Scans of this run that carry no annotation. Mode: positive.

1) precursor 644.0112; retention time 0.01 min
168.0077=53 252.9325=47 269.9984=51 320.9859=73 393.9601=70 455.9796=67 582.0084=64 602.0192=261 603.0319=48 644.0085=1000

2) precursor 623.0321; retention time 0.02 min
331.9537=99 393.9707=170 413.9772=120 415.9716=110 455.9879=162 475.9930=199 477.9886=342 540.0059=878 558.0164=289 623.0311=1000

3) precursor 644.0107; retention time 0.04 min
415.9742=70 574.6921=58 602.0171=332 617.9720=62 622.0532=77 644.0087=1000

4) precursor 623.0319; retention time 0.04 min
331.9533=104 393.9709=184 413.9764=136 455.9867=157 475.9944=211 477.9897=359 540.0063=938 541.0079=99 558.0162=307 623.0319=1000

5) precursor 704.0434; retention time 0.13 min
337.1888=51 602.0213=115 603.0214=49 622.0375=48 644.0148=1000 645.0214=130

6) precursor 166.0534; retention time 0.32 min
95.0575=97 103.0553=510 104.0585=70 105.0643=42 119.0612=54 120.0804=1000 121.0856=103 139.1205=42

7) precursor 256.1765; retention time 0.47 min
98.0610=146 124.1145=112 125.0696=91 127.0865=75 152.1059=104 169.1361=265 195.1135=335 196.1177=140 197.1276=1000 256.1771=135

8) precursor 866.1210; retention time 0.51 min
229.1132=50 242.1858=54 245.0993=1000 246.1037=135 247.1117=75 248.1068=75 249.1297=54 622.0189=44 644.0165=381 645.0070=97

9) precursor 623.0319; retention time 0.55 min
331.9535=128 393.9698=194 413.9763=135 415.9735=121 455.9872=194 475.9933=242 477.9895=380 540.0059=976 558.0161=331 623.0316=1000

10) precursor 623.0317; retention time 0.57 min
393.9698=207 413.9764=135 415.9712=136 455.9870=177 475.9946=230 477.9888=381 540.0059=1000 541.0096=120 558.0173=312 623.0317=979

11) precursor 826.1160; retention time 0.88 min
136.0606=40 188.0727=475 189.0693=126 205.0920=127 622.0284=1000 623.0363=128

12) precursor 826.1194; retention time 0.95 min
146.0577=41 188.0707=547 189.0769=67 201.8657=30 205.0979=165 406.0667=21 540.0029=32 622.0287=1000 623.0318=106 624.0422=56

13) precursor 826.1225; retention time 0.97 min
159.0874=18 188.0701=416 189.0711=34 203.0483=17 205.0983=174 540.0143=23 622.0299=1000 623.0319=105 624.0326=24

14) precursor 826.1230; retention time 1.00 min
188.0721=507 189.0750=112 205.0994=159 206.1001=88 480.6738=39 590.0239=35 622.0287=1000 623.0342=212

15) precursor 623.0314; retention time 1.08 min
393.9698=204 413.9767=138 415.9699=106 455.9877=170 475.9936=197 477.9890=339 540.0060=1000 541.0071=125 558.0167=291 623.0309=979

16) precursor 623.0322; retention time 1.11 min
331.9539=103 393.9695=167 413.9763=120 415.9717=123 455.9877=194 475.9944=197 477.9888=355 540.0067=911 558.0167=313 623.0323=1000

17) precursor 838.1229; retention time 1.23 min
144.0822=260 217.0992=363 218.0981=47 540.0082=50 602.0096=47 622.0297=1000 623.0358=273 644.0181=80 677.9827=43 788.9930=46

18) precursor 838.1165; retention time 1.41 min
144.0811=238 217.0969=161 218.1021=56 345.1869=34 540.0093=46 602.0336=62 622.0284=1000 623.0343=127 644.0093=54

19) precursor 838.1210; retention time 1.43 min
144.0805=184 217.0919=224 539.9871=41 540.0231=56 602.0198=62 616.6422=40 622.0262=1000 623.0323=147 644.0298=67 798.9706=43

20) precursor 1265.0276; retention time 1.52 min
492.7862=43 622.0416=114 623.0475=43 644.0118=1000 645.0169=153 646.0106=46

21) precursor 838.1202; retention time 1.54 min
144.0814=158 145.0818=18 188.9602=16 217.0968=187 218.1025=31 540.0078=27 622.0297=1000 623.0322=163 624.0333=28 644.0065=34

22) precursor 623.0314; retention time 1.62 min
393.9707=183 413.9754=146 415.9723=118 455.9858=170 475.9929=198 477.9891=348 540.0062=943 541.0084=119 558.0168=291 623.0314=1000

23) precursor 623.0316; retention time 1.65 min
331.9547=107 393.9710=181 413.9777=114 415.9722=108 455.9859=180 475.9940=181 477.9888=311 540.0057=945 558.0172=305 623.0323=1000

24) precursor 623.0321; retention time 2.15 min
393.9701=205 413.9762=135 415.9728=122 455.9871=181 475.9932=187 477.9898=352 540.0063=1000 541.0070=116 558.0175=306 623.0323=982

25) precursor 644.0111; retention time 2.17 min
212.0993=58 246.9140=61 281.1713=55 371.9689=60 537.9940=55 597.8155=57 602.0244=290 603.0164=116 637.9625=54 644.0086=1000

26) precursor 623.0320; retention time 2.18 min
393.9713=154 413.9766=110 415.9743=99 455.9848=142 475.9927=180 477.9891=322 540.0066=859 541.0100=124 558.0179=256 623.0320=1000

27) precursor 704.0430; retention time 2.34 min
602.0327=143 603.0302=79 644.0101=1000 645.0153=237 668.8558=55

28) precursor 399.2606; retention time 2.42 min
113.9658=75 115.9600=191 125.9892=100 133.9701=484 134.9763=101 151.9828=384 175.9787=83 215.1390=1000 243.9436=82 375.9546=85

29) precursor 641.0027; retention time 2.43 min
185.0959=104 309.1531=158 327.0510=102 428.2039=168 433.9633=94 602.0287=1000 625.3057=94

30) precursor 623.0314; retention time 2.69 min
331.9529=103 393.9701=187 413.9764=128 415.9722=127 455.9875=184 475.9936=218 477.9894=388 540.0060=1000 558.0174=292 623.0320=999

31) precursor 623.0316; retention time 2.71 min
393.9703=181 413.9767=130 415.9731=127 455.9859=179 475.9931=185 477.9885=351 540.0062=909 541.0090=98 558.0161=298 623.0331=1000

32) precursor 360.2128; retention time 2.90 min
113.1064=113 138.0874=113 141.1046=179 155.1167=136 156.1032=442 170.0566=95 183.1151=115 200.1362=108 201.1237=1000 228.9184=87

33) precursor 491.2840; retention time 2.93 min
116.0692=198 136.0764=1000 137.0802=105 184.0764=68 185.1655=726 186.1662=136 213.1597=594 214.1577=60 235.1469=107 279.1368=241

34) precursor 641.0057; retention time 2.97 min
157.1302=95 245.1110=104 279.1363=163 280.1441=141 332.9274=111 416.2195=113 582.0187=113 602.0215=1000 603.0377=185 622.0514=98

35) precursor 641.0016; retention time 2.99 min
206.0905=231 275.1147=245 409.1816=210 448.1779=237 548.2936=201 582.0167=386 602.0221=1000 603.0331=404

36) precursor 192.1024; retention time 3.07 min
120.0802=104 133.0138=68 135.0482=80 151.0243=234 164.9997=131 167.0531=75 168.0595=96 169.0344=1000 170.0353=231 171.0323=142

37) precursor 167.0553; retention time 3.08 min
115.0041=67 120.0838=148 124.0922=76 132.9613=68 133.0146=542 151.0264=1000 152.0342=138 157.0011=100 167.0544=296

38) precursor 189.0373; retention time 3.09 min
115.0008=22 116.9634=19 133.0125=71 149.0455=24 151.0237=243 156.9978=22 167.0564=225 168.0563=25 169.0341=1000 170.0343=86

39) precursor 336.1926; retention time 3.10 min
120.0798=454 121.0856=178 143.1187=1000 166.0888=328 167.0540=378 169.0375=105 226.0391=165 258.9762=91 261.9815=99 317.0600=253

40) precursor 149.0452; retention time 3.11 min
115.0036=419 119.0002=143 120.9758=154 122.9780=77 133.0138=1000 134.0175=155 135.0134=112

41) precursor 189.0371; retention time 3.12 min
115.0600=32 133.0116=112 149.0440=59 150.0461=29 151.0234=169 167.0553=236 168.0533=36 169.0340=1000 170.0335=156 171.0336=22

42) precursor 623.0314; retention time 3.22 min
393.9712=226 413.9761=142 415.9729=143 455.9876=196 475.9930=200 477.9893=405 540.0065=984 541.0074=122 558.0173=339 623.0316=1000

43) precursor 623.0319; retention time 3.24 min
393.9696=218 413.9767=129 415.9725=131 455.9868=172 475.9937=172 477.9899=341 540.0062=905 541.0104=138 558.0169=322 623.0326=1000

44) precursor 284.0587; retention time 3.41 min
176.9954=158 187.0049=288 192.9980=106 205.0167=277 225.0226=511 226.0225=116 243.0309=150 261.0403=1000 262.0452=147 279.0531=273

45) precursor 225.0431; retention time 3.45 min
97.9697=26 113.9641=13 167.0590=24 173.9907=13 185.0719=68 191.0000=91 207.0303=97 209.0133=51 210.0137=20 225.0436=1000

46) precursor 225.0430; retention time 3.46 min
113.9638=31 140.9257=35 167.0641=36 185.0734=79 191.0040=53 207.0304=111 207.0869=39 209.0151=85 210.9933=42 225.0421=1000

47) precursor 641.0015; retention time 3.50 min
144.0936=157 307.2076=147 417.1940=159 582.0289=190 597.1747=155 602.0292=1000 639.2977=185

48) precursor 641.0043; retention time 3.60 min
147.1116=213 186.1062=192 298.1858=258 458.2268=274 505.1434=224 519.1880=195 559.2289=195 582.0097=424 602.0244=1000 622.0286=234

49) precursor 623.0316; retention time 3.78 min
331.9537=127 393.9698=231 413.9762=128 415.9720=139 455.9876=195 475.9930=236 477.9891=386 540.0058=1000 558.0167=375 623.0322=982

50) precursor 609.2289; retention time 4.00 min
516.1876=113 530.1833=72 532.1816=1000 533.1865=319 534.1829=52 548.1921=54 550.1942=484 551.1923=163 568.1994=90 586.2102=56

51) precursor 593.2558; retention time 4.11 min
126.0224=101 534.2134=115 535.2271=88 552.2326=439 553.2471=96 570.2394=1000 571.2441=284 572.2400=118 588.2534=75 589.2571=83

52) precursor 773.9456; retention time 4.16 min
208.0633=177 337.2516=216 462.2664=1000 463.2692=304 464.2666=85 480.2768=145 498.2875=240 499.2916=77 516.2984=442 517.3017=132

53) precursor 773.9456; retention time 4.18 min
208.0637=187 337.2520=228 462.2661=1000 463.2698=283 464.2666=81 480.2766=148 498.2874=237 499.2913=71 516.2977=409 517.3013=118

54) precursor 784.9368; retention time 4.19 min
208.0636=115 337.2526=179 462.2662=850 463.2701=234 480.2759=115 498.2877=212 516.2980=331 520.2704=177 538.2802=1000 539.2836=296

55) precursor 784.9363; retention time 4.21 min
208.0629=165 337.2528=174 462.2659=833 463.2701=236 480.2752=127 498.2900=176 516.2986=340 520.2700=160 538.2806=1000 539.2827=293

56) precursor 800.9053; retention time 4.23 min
208.0631=241 337.2521=276 462.2668=1000 463.2693=310 480.2762=121 498.2879=180 516.1838=159 516.3003=240 534.1984=245 552.2048=175

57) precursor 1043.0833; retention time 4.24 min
462.2663=303 463.2719=117 498.2851=216 499.2885=94 516.2988=633 517.3003=229 538.2797=1000 539.2841=327 1031.5892=151 1032.5919=131

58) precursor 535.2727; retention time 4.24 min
148.0038=539 208.0639=702 337.2513=644 413.2652=542 431.2751=316 462.2673=1000 484.2488=609 500.2141=594 502.2580=507 518.2238=421

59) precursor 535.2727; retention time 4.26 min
148.0038=635 208.0633=584 337.2518=556 413.2679=608 431.2747=500 462.2650=1000 484.2499=747 500.2115=398 502.2607=682 520.2687=277

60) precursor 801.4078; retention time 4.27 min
208.0637=280 337.2524=389 338.2537=159 462.2685=1000 463.2715=305 498.2871=124 516.2944=212 520.2708=122 538.2788=141 552.2141=154

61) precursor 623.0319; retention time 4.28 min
331.9541=117 393.9702=203 413.9768=143 415.9728=132 455.9883=203 475.9932=226 477.9897=371 540.0057=981 558.0171=332 623.0319=1000

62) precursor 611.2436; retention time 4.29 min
516.1859=1000 517.1901=257 529.1912=103 534.1971=487 535.1939=200 552.2115=167 570.2235=143 571.2260=118 574.1829=123 588.2272=143

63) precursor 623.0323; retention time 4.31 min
331.9531=116 393.9695=208 413.9771=120 455.9869=172 475.9944=207 477.9890=371 540.0062=982 541.0118=112 558.0166=303 623.0323=1000

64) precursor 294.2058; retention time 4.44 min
121.0651=1000 122.0653=51 135.0809=323 136.0817=36 149.0948=137 191.1433=162 192.1469=24 208.1715=50 276.1965=36 294.2090=61

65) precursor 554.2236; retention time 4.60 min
457.3227=62 502.1690=277 516.1901=145 517.2091=76 518.2011=1000 519.2039=290 520.2025=68 536.2100=328 537.2165=89 554.2255=104

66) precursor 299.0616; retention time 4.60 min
107.0877=80 197.9488=59 215.9622=244 225.0427=60 267.0001=163 268.0001=62 281.0543=137 283.0295=506 284.0299=70 299.0600=1000

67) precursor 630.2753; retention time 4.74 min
558.2336=1000 559.2328=385 560.2330=180 572.2101=221 576.2438=599 577.2456=189 594.2514=391 595.2595=239 612.2604=182 630.2784=159

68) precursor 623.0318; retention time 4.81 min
393.9706=216 413.9776=157 415.9722=129 455.9869=184 475.9938=245 477.9892=441 540.0062=1000 541.0095=119 558.0163=343 623.0320=993

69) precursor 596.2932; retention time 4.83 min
256.0156=60 540.2628=23 560.2678=42 561.2787=20 573.2592=21 576.2569=47 578.2906=104 579.2874=34 594.2755=185 596.2919=1000

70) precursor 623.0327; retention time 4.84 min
393.9704=168 413.9767=121 415.9719=123 455.9869=179 475.9933=201 477.9892=345 540.0062=957 541.0078=107 558.0155=296 623.0311=1000

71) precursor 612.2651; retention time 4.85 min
558.2303=241 574.2378=164 575.2468=78 576.2419=1000 577.2463=278 578.2454=111 594.2524=315 595.2577=163 596.2558=83 612.2612=292

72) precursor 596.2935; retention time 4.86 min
199.9928=42 256.0137=152 540.2756=25 544.3169=29 560.2659=55 576.2643=38 578.2809=141 579.2905=43 594.2755=89 596.2924=1000

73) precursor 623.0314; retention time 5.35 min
393.9708=184 413.9756=125 415.9704=122 455.9876=181 475.9938=196 477.9887=342 540.0054=873 541.0109=127 558.0159=301 623.0319=1000

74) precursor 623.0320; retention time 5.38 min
393.9714=213 413.9777=132 415.9735=112 455.9866=170 475.9929=191 477.9888=352 540.0060=1000 541.0073=114 558.0162=303 623.0312=983

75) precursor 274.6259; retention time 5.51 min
109.1039=100 181.0228=154 184.0736=142 214.9389=322 232.9483=100 240.0990=173 240.9566=121 256.0028=1000 257.0082=146 270.9604=255

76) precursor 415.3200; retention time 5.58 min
116.0692=549 119.0864=561 135.1174=487 175.1218=713 184.0759=497 215.1768=1000 221.1558=595 357.2801=710 358.2896=521 413.3521=826

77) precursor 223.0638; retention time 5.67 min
114.9469=270 132.9619=405 147.0809=399 149.0255=672 169.0366=532 171.0193=485 190.9998=634 207.0347=402 208.0383=361 209.0092=1000

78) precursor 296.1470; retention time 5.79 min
188.9241=170 213.9564=1000 214.9434=98 226.9409=379 231.9669=129 240.0992=102 244.9498=524 256.0024=300 269.9834=406 274.0117=190

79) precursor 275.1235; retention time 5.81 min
188.9241=336 195.9449=108 206.9349=157 211.9417=125 213.9555=1000 226.9398=372 231.9672=245 244.9518=500 256.0032=210 269.9827=113

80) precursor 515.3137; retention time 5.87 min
104.1074=333 146.9818=99 184.0725=34 313.2719=145 314.2737=21 415.2209=20 459.2477=1000 460.2502=71 478.3291=58 479.3348=21

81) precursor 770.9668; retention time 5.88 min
104.1072=511 184.0736=477 478.3272=151 496.3383=1000 497.3434=282 498.3466=47 518.3163=71 550.2594=122 653.3580=131 654.3561=52

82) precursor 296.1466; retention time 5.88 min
104.1078=102 184.0727=179 214.9415=180 232.9498=84 237.9921=89 252.9556=148 256.0032=1000 257.0051=99 270.9657=229 274.0135=365

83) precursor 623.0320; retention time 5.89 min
393.9696=242 413.9753=141 415.9720=170 455.9876=187 475.9945=230 477.9892=391 540.0062=1000 541.0099=120 558.0172=351 623.0330=920

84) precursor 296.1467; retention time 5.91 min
95.0847=79 104.1070=96 184.0741=108 214.9387=179 237.9910=142 240.9580=70 252.9558=225 256.0035=1000 270.9673=186 274.0121=330

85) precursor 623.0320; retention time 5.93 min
393.9709=172 413.9752=138 415.9715=132 455.9869=189 475.9938=218 477.9883=391 540.0065=977 541.0090=115 558.0168=316 623.0318=1000

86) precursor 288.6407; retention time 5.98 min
125.0001=109 181.0252=136 184.0734=281 214.9409=221 237.9926=125 240.0997=529 252.9567=162 256.0029=1000 270.9651=272 274.0138=421

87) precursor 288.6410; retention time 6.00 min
104.1087=192 184.0733=462 214.9406=276 232.9486=122 237.9935=168 240.0984=328 252.9540=154 256.0034=1000 270.9666=243 274.0135=463

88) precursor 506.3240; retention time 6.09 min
95.0881=42 104.1087=112 109.1003=55 123.1207=44 125.0009=52 184.0743=1000 334.3084=112 365.3037=399 366.3077=64 418.9939=43

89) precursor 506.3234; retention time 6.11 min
104.1080=111 124.9960=67 167.0582=34 184.0717=1000 216.0646=38 334.3038=49 335.3132=33 365.3008=158 366.3089=52 492.3396=40

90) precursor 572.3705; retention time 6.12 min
104.1091=298 125.0031=83 175.1183=56 181.1305=105 184.0726=1000 185.0749=76 258.1179=96 511.2752=83 512.2808=76 572.3652=163

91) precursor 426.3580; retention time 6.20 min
135.1188=88 144.1000=219 157.0488=54 184.0735=182 247.2363=66 269.1809=66 324.3232=147 367.2813=115 368.1683=71 426.3573=1000

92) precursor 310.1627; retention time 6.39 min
184.0739=160 214.9397=240 237.9926=142 240.0980=73 244.9548=83 252.9588=93 254.0080=75 256.0027=1000 270.9667=211 274.0138=363

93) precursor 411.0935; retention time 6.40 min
184.0727=51 225.0563=77 226.0450=62 227.0376=99 228.0357=38 229.0399=32 301.0571=43 303.0548=25 313.2703=22 411.0925=1000

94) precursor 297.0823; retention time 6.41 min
225.0420=392 256.0049=98 265.0222=166 266.9996=498 267.9968=100 281.0509=177 282.0495=100 283.0314=1000 284.0306=187 285.0295=122

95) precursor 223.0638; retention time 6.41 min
97.9709=206 113.9644=379 118.9988=176 132.9603=332 149.0185=270 167.0508=214 169.0326=253 191.0005=398 207.0288=1000 209.0099=475

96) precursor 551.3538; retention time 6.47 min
104.1080=129 124.9992=51 184.0734=1000 185.0755=84 186.0789=27 367.3203=39 368.3206=24 506.3613=24 532.3773=42 551.3563=971

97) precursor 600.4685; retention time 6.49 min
104.1059=175 133.0843=1000 175.0938=135 177.1112=461 184.0737=486 214.9417=174 221.1362=157 239.1483=146 240.1028=164 415.2553=344

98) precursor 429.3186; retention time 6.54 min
184.0746=9 239.1283=5 261.1270=8 311.2937=103 312.3020=10 324.3283=18 325.3261=6 429.3184=1000

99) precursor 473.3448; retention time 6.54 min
124.9993=38 159.9693=22 184.0732=167 188.1235=24 205.1994=25 207.0285=34 249.0389=24 420.2339=25 471.3606=30 473.3463=1000

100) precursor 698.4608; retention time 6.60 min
184.0726=1000 185.0744=55 222.0944=66 237.0200=40 358.2398=47 367.2812=39 411.2621=41 622.0237=95 664.4569=91 698.4506=130

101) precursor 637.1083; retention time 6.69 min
112.0879=39 125.0004=42 184.0730=176 223.0621=28 287.0078=40 357.0620=41 361.0334=39 421.0023=35 590.4276=26 637.1117=1000

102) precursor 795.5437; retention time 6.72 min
133.0838=19 175.0930=16 184.0728=58 185.0847=15 385.1829=21 540.0059=18 711.9279=23 729.9296=42 791.5886=23 795.5442=1000

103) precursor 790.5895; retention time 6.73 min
133.0854=285 177.1118=510 184.0736=1000 195.1371=68 385.1804=82 487.0870=64 591.3728=128 711.9280=78 729.9269=83 790.5874=115

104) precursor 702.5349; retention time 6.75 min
133.0858=792 177.1116=417 184.0727=1000 221.1365=174 265.1616=57 371.2326=58 503.3075=289 504.3127=84 644.0178=52 702.5323=184

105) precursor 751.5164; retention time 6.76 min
133.0839=14 184.0751=130 312.9895=15 377.2581=18 387.2018=16 399.1813=13 499.9966=13 667.0876=20 707.1226=13 751.5146=1000

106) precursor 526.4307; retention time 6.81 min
104.1084=108 133.0856=561 177.1118=190 184.0734=1000 185.0761=80 283.1747=107 319.1076=87 327.2014=347 341.3041=106 375.1714=269

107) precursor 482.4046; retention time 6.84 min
133.0862=1000 177.1101=633 184.0724=348 195.1230=114 239.1506=332 283.1781=979 299.0546=86 341.3039=313 342.3061=81 355.2815=174

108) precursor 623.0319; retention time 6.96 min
331.9542=114 393.9706=208 413.9758=131 415.9720=121 455.9875=162 475.9933=204 477.9907=325 540.0055=937 558.0168=264 623.0325=1000

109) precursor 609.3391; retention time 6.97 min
104.1084=99 174.0922=31 184.0740=48 199.0863=43 297.0548=31 319.9879=31 418.3015=34 566.2550=31 607.3382=62 609.3414=1000

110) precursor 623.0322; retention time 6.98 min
393.9692=214 413.9772=141 415.9731=134 455.9880=208 475.9947=213 477.9898=384 540.0066=953 541.0093=119 558.0167=303 623.0308=1000

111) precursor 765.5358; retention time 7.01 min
133.0856=24 184.0740=78 193.0624=14 197.0771=13 295.1438=12 313.2798=21 335.2297=12 341.3047=15 357.2818=13 765.5313=1000

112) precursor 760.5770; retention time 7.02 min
133.0872=180 134.0900=59 175.0967=53 177.1118=222 184.0745=1000 221.1385=124 239.1555=56 485.1156=39 547.3366=163 622.0370=43

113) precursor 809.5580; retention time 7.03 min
104.0862=73 139.1076=53 184.0727=1000 185.0774=62 259.1132=45 303.0249=45 478.3242=68 582.0228=51 716.3588=43 809.5583=688

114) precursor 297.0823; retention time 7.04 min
225.0432=244 247.0124=59 265.0193=107 267.0005=362 268.0005=71 268.9911=56 281.0506=163 283.0309=1000 284.0301=176 285.0233=106

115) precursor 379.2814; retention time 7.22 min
185.9967=63 241.0774=53 331.1337=70 332.1469=50 333.1525=125 334.1494=99 335.1621=57 336.1718=220 354.1780=62 379.2817=1000

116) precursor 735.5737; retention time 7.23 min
143.1102=21 184.0728=301 325.2205=23 378.2971=28 379.2813=1000 380.2815=269 381.2858=53 554.0098=39 677.3631=25 732.4550=33

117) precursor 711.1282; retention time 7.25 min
167.0545=26 184.0740=165 223.0648=41 224.0635=35 286.0045=32 357.0675=32 359.0263=37 361.0275=39 417.0315=30 711.1266=1000

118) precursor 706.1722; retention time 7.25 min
184.0734=1000 223.0645=279 285.0111=199 299.0611=146 301.0448=93 303.0209=109 355.0691=164 359.0284=301 415.0360=230 416.0347=107

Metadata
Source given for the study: Chordata
Acquired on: maXis
Material: feces (bile acid extract)
Extract: methanol (100%)
Animal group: birds
Health: no disease reported
Method: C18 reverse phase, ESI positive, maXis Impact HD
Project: TEST Bile Acids
